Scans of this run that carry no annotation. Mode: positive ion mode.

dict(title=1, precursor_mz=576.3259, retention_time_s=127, ions={88.112: 23, 119.084: 10, 133.064: 2, 235.150: 1, 243.099: 1, 263.127: 4, 307.114: 1, 397.202: 5, 411.181: 2, 433.154: 1, 531.275: 29, 576.326: 100})

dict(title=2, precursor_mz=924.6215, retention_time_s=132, ions={195.121: 24, 377.327: 49, 394.354: 100, 531.261: 2, 531.284: 4, 546.368: 3, 548.288: 3, 924.626: 25})

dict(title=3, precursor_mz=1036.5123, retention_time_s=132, ions={119.085: 4, 307.119: 2, 397.201: 6, 411.181: 3, 531.277: 100, 547.271: 4, 548.303: 50, 1036.518: 46})

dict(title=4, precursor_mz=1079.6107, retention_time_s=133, ions={119.085: 5, 263.128: 2, 307.116: 3, 397.202: 8, 398.206: 5, 411.180: 4, 412.187: 2, 531.277: 100, 532.280: 95, 548.303: 45, 549.306: 46, 589.332: 3, 590.328: 7, 591.333: 7})

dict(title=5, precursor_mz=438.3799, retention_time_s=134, ions={89.060: 12, 133.084: 22, 151.096: 3, 177.112: 7, 195.123: 3, 239.149: 97, 295.194: 3, 296.200: 5, 378.202: 4, 421.354: 61, 438.382: 100})

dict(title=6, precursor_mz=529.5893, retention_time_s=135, ions={113.099: 14, 186.082: 8, 240.104: 5, 251.127: 10, 251.139: 5, 341.306: 67, 346.317: 20, 458.150: 13, 469.287: 4, 470.277: 5, 470.303: 100, 470.335: 10, 471.292: 33, 488.204: 5, 511.257: 18, 511.328: 5, 512.217: 27, 527.648: 7})

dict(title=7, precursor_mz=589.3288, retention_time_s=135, ions={59.063: 34, 119.085: 1, 531.278: 3, 587.453: 4, 589.328: 100})

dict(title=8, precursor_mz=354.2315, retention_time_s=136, ions={103.077: 2, 295.194: 100, 309.234: 3, 313.207: 3, 336.212: 5, 354.229: 16})

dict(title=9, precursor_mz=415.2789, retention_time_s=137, ions={119.085: 10, 295.195: 100, 313.207: 5, 355.217: 31, 415.285: 20})

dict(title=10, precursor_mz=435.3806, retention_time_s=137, ions={59.062: 20, 80.948: 4, 117.006: 3, 120.088: 1, 165.027: 4, 183.047: 2, 228.997: 5, 347.297: 5, 353.270: 3, 375.221: 2, 377.206: 4, 377.258: 5, 377.278: 4, 379.094: 5, 379.115: 2, 394.184: 6, 418.208: 2, 435.382: 100})

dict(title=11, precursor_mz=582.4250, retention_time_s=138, ions={184.073: 18, 506.361: 6, 524.373: 100, 582.426: 16})

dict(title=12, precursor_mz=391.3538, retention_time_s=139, ions={59.062: 14, 71.085: 3, 113.131: 2, 121.031: 2, 149.023: 100, 167.033: 13, 261.146: 4, 279.160: 10, 391.352: 36})

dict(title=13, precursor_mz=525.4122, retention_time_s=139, ions={86.097: 5, 104.107: 26, 105.110: 9, 124.999: 9, 166.061: 3, 184.072: 100, 185.075: 45, 258.109: 4, 341.305: 3, 342.308: 10, 448.291: 5, 507.365: 90, 523.703: 9})

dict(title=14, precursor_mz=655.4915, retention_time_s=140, ions={125.104: 4, 184.074: 8, 285.128: 3, 301.143: 48, 301.213: 57, 377.201: 11, 377.265: 59, 449.151: 5, 506.358: 5, 524.371: 100, 526.347: 4, 595.491: 3, 614.200: 6, 637.306: 6, 637.390: 5, 638.292: 4, 638.319: 6, 655.490: 89})

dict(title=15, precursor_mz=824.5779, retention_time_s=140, ions={465.233: 16, 487.282: 12, 546.352: 70, 568.338: 9, 824.576: 100})

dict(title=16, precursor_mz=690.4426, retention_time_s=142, ions={146.981: 1, 184.072: 13, 186.091: 1, 262.080: 2, 369.365: 2, 510.785: 2, 524.382: 5, 546.354: 8, 561.821: 4, 562.320: 11, 562.347: 3, 588.286: 1, 588.322: 1, 630.294: 5, 630.347: 2, 644.329: 3, 673.509: 1, 690.443: 100})

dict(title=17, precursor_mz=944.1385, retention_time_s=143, ions={104.107: 5, 487.279: 4, 487.300: 1, 524.379: 2, 530.368: 1, 546.355: 41, 547.357: 5, 548.352: 2, 786.470: 2, 816.025: 22, 816.526: 1, 816.551: 1, 840.531: 4, 886.536: 1, 901.449: 4, 944.140: 100})

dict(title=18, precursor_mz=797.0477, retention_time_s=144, ions={184.073: 4, 487.277: 18, 506.362: 4, 524.373: 73, 546.354: 100, 547.364: 3, 797.046: 15})

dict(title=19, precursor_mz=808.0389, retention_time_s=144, ions={487.281: 17, 546.354: 100, 547.357: 3, 808.036: 31})

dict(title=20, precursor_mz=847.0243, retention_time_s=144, ions={104.108: 22, 487.269: 13, 487.297: 10, 488.291: 4, 524.369: 11, 525.393: 9, 546.354: 64, 547.362: 17, 548.360: 4, 684.241: 5, 786.489: 13, 787.489: 8, 799.015: 5, 816.026: 100, 816.512: 7, 816.553: 9, 817.026: 65, 847.030: 55})

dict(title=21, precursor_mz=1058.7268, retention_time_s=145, ions={524.372: 16, 546.354: 8, 1047.741: 83, 1048.724: 3, 1048.763: 5, 1058.727: 100})

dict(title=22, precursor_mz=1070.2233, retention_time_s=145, ions={487.280: 19, 488.280: 4, 546.354: 86, 547.357: 38, 1067.296: 2, 1070.224: 100})

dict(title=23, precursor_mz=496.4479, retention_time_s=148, ions={89.060: 12, 133.085: 22, 177.111: 12, 184.072: 6, 195.122: 3, 239.149: 4, 283.175: 100, 478.328: 2, 479.396: 32})

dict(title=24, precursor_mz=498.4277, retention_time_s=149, ions={89.060: 4, 90.065: 1, 133.085: 5, 134.090: 2, 135.092: 1, 177.111: 3, 178.115: 2, 179.116: 1, 184.071: 1, 239.150: 1, 283.176: 11, 284.178: 20, 285.181: 21, 372.972: 2, 480.214: 1, 481.256: 1, 481.403: 13, 498.428: 100})

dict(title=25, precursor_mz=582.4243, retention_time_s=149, ions={104.107: 2, 184.073: 10, 506.363: 8, 524.373: 100, 582.427: 14})

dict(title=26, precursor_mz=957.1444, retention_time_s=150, ions={104.106: 5, 487.279: 4, 524.374: 1, 546.353: 35, 547.359: 3, 616.181: 15, 617.182: 21, 674.231: 4, 675.234: 5, 675.256: 2, 816.024: 13, 816.516: 3, 816.554: 1, 897.509: 1, 899.430: 1, 901.484: 1, 937.543: 1, 957.148: 100})

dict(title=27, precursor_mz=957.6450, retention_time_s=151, ions={104.107: 4, 487.279: 4, 492.345: 4, 493.354: 5, 524.371: 2, 546.353: 25, 547.358: 10, 616.183: 36, 617.184: 62, 674.236: 14, 675.235: 26, 786.504: 2, 816.037: 4, 816.520: 7, 897.667: 3, 899.414: 2, 901.485: 2, 957.654: 100})

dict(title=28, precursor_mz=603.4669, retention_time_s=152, ions={321.211: 100, 339.220: 4, 603.469: 94})

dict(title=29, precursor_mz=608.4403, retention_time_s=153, ions={184.073: 10, 532.379: 5, 550.388: 100, 608.442: 13})

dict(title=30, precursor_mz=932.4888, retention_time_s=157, ions={279.158: 2, 581.245: 11, 637.308: 100, 654.334: 51, 932.487: 15})

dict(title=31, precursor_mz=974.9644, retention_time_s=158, ions={581.244: 10, 637.307: 100, 638.311: 12, 639.310: 5, 640.313: 2, 654.333: 26, 655.338: 3, 659.288: 68, 660.293: 6, 966.447: 5, 974.963: 89})

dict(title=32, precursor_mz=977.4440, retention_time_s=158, ions={659.288: 91, 660.293: 8, 977.439: 100})

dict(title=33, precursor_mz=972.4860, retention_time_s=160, ions={581.243: 14, 637.306: 100, 638.312: 12, 654.334: 44, 655.338: 3, 972.486: 36})

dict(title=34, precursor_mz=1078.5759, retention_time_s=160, ions={119.085: 3, 397.201: 5, 411.182: 3, 531.276: 100, 548.302: 14, 1078.576: 55})

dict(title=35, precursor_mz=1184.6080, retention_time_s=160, ions={119.085: 2, 397.201: 6, 411.181: 3, 531.276: 100, 548.303: 16, 637.309: 6, 654.336: 3, 1184.608: 46})

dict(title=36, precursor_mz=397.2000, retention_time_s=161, ions={83.057: 4, 91.054: 3, 107.087: 3, 119.030: 2, 119.085: 59, 133.063: 10, 133.100: 2, 135.081: 5, 156.091: 2, 171.114: 5, 207.101: 4, 245.103: 2, 263.129: 27, 296.204: 3, 315.230: 17, 379.311: 7, 380.336: 8, 397.205: 100})

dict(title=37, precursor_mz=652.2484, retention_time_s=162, ions={184.073: 21, 185.070: 3, 635.288: 100, 637.307: 6, 645.312: 7, 650.253: 2})

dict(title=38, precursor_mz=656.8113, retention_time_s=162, ions={337.025: 2, 525.183: 6, 526.189: 4, 527.187: 8, 581.246: 25, 582.242: 10, 583.250: 35, 584.253: 4, 637.308: 80, 638.309: 5, 639.314: 100, 640.317: 17, 648.297: 4, 654.331: 15, 656.811: 31})

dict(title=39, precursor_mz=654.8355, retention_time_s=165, ions={337.025: 4, 393.086: 4, 469.115: 3, 525.182: 14, 526.187: 3, 581.244: 50, 582.248: 13, 637.307: 100, 638.312: 47})

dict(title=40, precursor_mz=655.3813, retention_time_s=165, ions={525.179: 3, 526.185: 8, 581.245: 8, 582.248: 32, 637.308: 4, 638.310: 100})

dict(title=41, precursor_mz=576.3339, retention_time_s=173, ions={119.084: 25, 133.066: 7, 149.018: 3, 184.077: 6, 205.082: 3, 263.124: 9, 279.165: 4, 280.158: 3, 281.166: 5, 307.125: 3, 378.100: 4, 397.191: 4, 397.211: 10, 411.193: 3, 531.276: 81, 558.383: 3, 559.313: 9, 576.334: 100})

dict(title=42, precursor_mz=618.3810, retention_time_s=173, ions={88.076: 4, 88.112: 100, 119.088: 6, 133.065: 3, 219.176: 8, 263.133: 3, 382.177: 8, 400.173: 3, 400.194: 4, 531.272: 27, 531.302: 8, 545.180: 3, 559.178: 9, 560.352: 6, 560.375: 14})

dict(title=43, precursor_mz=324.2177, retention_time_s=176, ions={102.126: 2, 149.022: 44, 205.087: 19, 223.108: 5, 223.149: 2, 263.988: 3, 265.146: 2, 279.098: 3, 279.160: 35, 282.185: 4, 289.115: 2, 289.151: 8, 289.178: 6, 289.247: 2, 306.177: 2, 307.195: 2, 307.260: 2, 324.221: 100})

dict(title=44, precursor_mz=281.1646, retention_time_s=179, ions={121.028: 3, 122.031: 3, 123.032: 5, 149.022: 59, 150.026: 87, 151.028: 100, 205.088: 3, 206.092: 9, 207.090: 18, 281.165: 30})

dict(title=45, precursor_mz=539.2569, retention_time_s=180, ions={104.105: 2, 105.108: 1, 107.048: 2, 121.066: 1, 131.084: 3, 145.063: 1, 159.080: 18, 175.015: 6, 184.073: 5, 185.072: 2, 231.075: 5, 253.121: 3, 261.106: 3, 477.249: 4, 479.268: 2, 483.195: 4, 521.377: 3, 539.255: 100})

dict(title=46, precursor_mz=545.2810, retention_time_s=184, ions={165.031: 3, 183.041: 12, 229.002: 30, 379.107: 10, 435.171: 100, 545.279: 48})

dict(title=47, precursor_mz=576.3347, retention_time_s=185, ions={119.085: 25, 133.065: 4, 149.021: 5, 150.026: 2, 205.082: 2, 235.146: 2, 243.109: 2, 263.124: 4, 263.138: 5, 279.161: 6, 280.162: 7, 281.173: 3, 307.117: 3, 397.201: 11, 411.171: 6, 531.277: 100, 576.331: 72})

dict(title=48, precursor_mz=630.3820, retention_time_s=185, ions={100.111: 13, 119.084: 6, 133.067: 2, 219.173: 4, 220.178: 2, 261.115: 2, 263.124: 7, 397.191: 6, 397.206: 5, 411.192: 6, 527.235: 5, 527.259: 4, 531.271: 48, 545.251: 2, 586.274: 3, 586.296: 2, 613.374: 4, 630.381: 100})

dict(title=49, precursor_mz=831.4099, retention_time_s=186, ions={301.139: 14, 553.256: 100, 813.551: 3, 831.415: 32})

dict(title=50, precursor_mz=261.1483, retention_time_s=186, ions={98.974: 100, 99.976: 69, 139.999: 8, 158.993: 52, 160.001: 61, 160.037: 17, 174.106: 36, 188.068: 38, 200.021: 15, 205.079: 30, 208.174: 20, 244.125: 64})

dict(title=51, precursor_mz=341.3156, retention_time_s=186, ions={59.061: 83, 85.063: 6, 109.099: 4, 135.114: 11, 152.060: 12, 165.066: 4, 165.074: 5, 214.946: 10, 215.021: 4, 228.087: 6, 229.039: 25, 247.068: 9, 300.209: 5, 301.140: 93, 323.222: 7, 323.234: 7, 324.143: 7, 341.314: 100})

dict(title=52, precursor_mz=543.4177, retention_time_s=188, ions={59.062: 15, 215.126: 4, 301.144: 4, 439.200: 5, 543.418: 100})

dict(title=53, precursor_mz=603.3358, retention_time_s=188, ions={59.060: 4, 59.074: 1, 325.208: 2, 325.289: 3, 435.160: 4, 435.177: 3, 439.199: 6, 481.218: 3, 483.196: 4, 541.226: 2, 543.234: 5, 586.335: 2, 603.337: 100})

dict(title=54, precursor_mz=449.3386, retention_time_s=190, ions={59.062: 20, 104.991: 8, 307.248: 3, 315.229: 6, 367.281: 100, 389.264: 28, 405.262: 4, 449.339: 42})

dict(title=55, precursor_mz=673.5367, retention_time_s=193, ions={329.243: 100, 367.283: 19, 389.264: 6, 613.504: 2, 673.538: 61})

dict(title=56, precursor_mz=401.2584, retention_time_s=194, ions={240.227: 8, 271.108: 4, 323.228: 100, 341.090: 24, 341.223: 5, 383.224: 7, 383.246: 16, 383.278: 6, 384.332: 5})

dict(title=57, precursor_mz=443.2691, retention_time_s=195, ions={309.209: 45, 323.226: 66, 324.227: 2, 327.219: 2, 341.241: 3, 383.246: 28, 401.259: 2, 443.262: 100})

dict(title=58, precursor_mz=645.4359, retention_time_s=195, ions={301.072: 3, 301.142: 100, 367.280: 12, 645.437: 37})

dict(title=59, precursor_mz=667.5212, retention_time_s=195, ions={301.145: 1, 309.209: 11, 323.225: 15, 327.221: 1, 341.239: 1, 383.245: 4, 607.502: 10, 625.521: 1, 667.522: 100})

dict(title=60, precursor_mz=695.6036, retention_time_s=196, ions={350.307: 3, 351.309: 100, 580.541: 15, 635.496: 3, 695.595: 44})

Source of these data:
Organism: Mus musculus
Study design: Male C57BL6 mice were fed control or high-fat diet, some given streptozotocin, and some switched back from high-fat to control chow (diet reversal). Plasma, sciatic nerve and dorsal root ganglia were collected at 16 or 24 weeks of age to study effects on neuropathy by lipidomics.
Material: plasma
Time: 24 weeks of age
Treatment: high-fat diet, diet reversed to control
Strain: C57BL/6
Project: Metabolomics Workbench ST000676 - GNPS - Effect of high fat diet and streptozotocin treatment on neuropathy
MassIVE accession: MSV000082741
